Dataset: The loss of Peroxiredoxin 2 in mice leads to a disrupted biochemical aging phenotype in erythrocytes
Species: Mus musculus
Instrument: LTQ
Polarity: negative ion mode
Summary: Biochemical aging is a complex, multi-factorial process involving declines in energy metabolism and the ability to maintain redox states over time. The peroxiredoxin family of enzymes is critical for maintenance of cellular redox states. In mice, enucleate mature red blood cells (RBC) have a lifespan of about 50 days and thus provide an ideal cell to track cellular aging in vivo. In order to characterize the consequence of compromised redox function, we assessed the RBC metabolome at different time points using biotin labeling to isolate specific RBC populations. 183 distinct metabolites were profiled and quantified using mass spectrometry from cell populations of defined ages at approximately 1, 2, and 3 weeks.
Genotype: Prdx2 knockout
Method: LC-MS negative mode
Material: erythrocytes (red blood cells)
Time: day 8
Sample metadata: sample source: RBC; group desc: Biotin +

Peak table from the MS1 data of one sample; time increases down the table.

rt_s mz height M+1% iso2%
344 522.6 5.8e3 - -
344 838.1 5.5e3 - -
344 742.5 5.0e3 - -
344 326.5 1.0e4 - -
344 858.0 9.2e3 - -
344 471.3 7.5e3 - -
344 660.7 7.0e3 - -
344 370.6 5.1e3 - -
344 766.5 4.3e3 - -
344 868.2 4.3e3 - -
344 466.7 3.5e3 - -
344 879.2 3.4e3 - -
344 643.4 2.9e3 - -
344 494.5 2.8e3 - -
344 252.5 1.3e4 - -
344 402.3 1.2e4 - -
344 634.6 1.1e4 - -
344 665.7 6.3e3 - -
344 208.3 5.1e3 - -
344 378.3 4.6e3 - -
345 617.9 8.4e3 - -
345 442.3 7.2e3 - -
345 561.6 7.0e3 - -
345 690.1 5.8e3 - -
345 128.2 5.5e3 - -
345 457.5 4.2e3 - -
345 701.4 4.2e3 - -
345 596.4 4.0e3 - -
345 510.7 2.7e3 - -
345 793.6 1.0e4 - -
345 618.8 9.0e3 - -
345 691.3 8.0e3 42 -
345 420.6 7.3e3 - -
345 484.9 5.6e3 - -
345 538.6 5.3e3 - -
345 706.8 4.5e3 - -
345 427.3 4.0e3 - -
345 705.3 3.4e3 - -
345 745.6 2.8e3 - -
346 506.6 1.3e4 50 -
346 782.4 1.2e4 55 -
346 505.5 8.1e3 - -
346 257.3 8.0e3 - -
346 158.1 7.5e3 - -
346 579.9 7.2e3 - -
346 203.0 6.4e3 - -
346 666.0 6.1e3 - -
346 687.2 5.7e3 - -
346 440.8 5.2e3 - -
346 111.1 4.9e3 - -
346 393.8 4.8e3 - -
346 623.7 4.7e3 - -
346 535.8 4.6e3 - -
346 855.6 4.4e3 - -
346 578.9 3.7e3 - -
346 436.5 3.6e3 - -
346 216.2 3.5e3 - -
346 870.4 1.1e4 - -
346 389.2 7.7e3 - -
346 498.4 6.0e3 - -
346 780.5 5.2e3 - -
346 592.6 5.1e3 - -
346 463.4 4.0e3 - -
346 273.5 4.0e3 - -
346 803.7 3.9e3 - -
346 484.3 3.6e3 - -
346 901.7 3.5e3 - -
346 196.2 3.2e3 - -
346 382.4 3.1e3 - -
346 602.8 2.4e3 - -
346 392.5 1.1e4 - -
346 639.7 8.9e3 - -
346 298.4 8.8e3 - -
346 694.8 6.3e3 - -
346 652.0 5.8e3 - -
346 596.9 4.9e3 - -
346 591.8 3.7e3 - -
346 850.3 3.7e3 - -
346 429.1 3.6e3 - -
346 272.5 3.6e3 - -
347 796.3 7.3e3 - -
347 823.2 6.5e3 - -
347 363.3 5.5e3 - -
347 669.3 4.9e3 - -
347 673.6 4.7e3 - -
347 751.6 4.6e3 - -
347 465.2 4.3e3 - -
347 894.4 2.8e3 - -
347 737.2 2.7e3 - -
347 697.3 2.4e3 - -
347 811.1 2.3e3 - -
347 359.4 1.1e4 - -
347 747.5 9.0e3 - -
347 659.7 8.7e3 - -
347 373.6 8.5e3 - -
347 399.2 6.5e3 - -
347 480.4 6.2e3 - -
347 323.3 5.5e3 - -
347 864.2 5.4e3 - -
347 160.4 5.1e3 - -
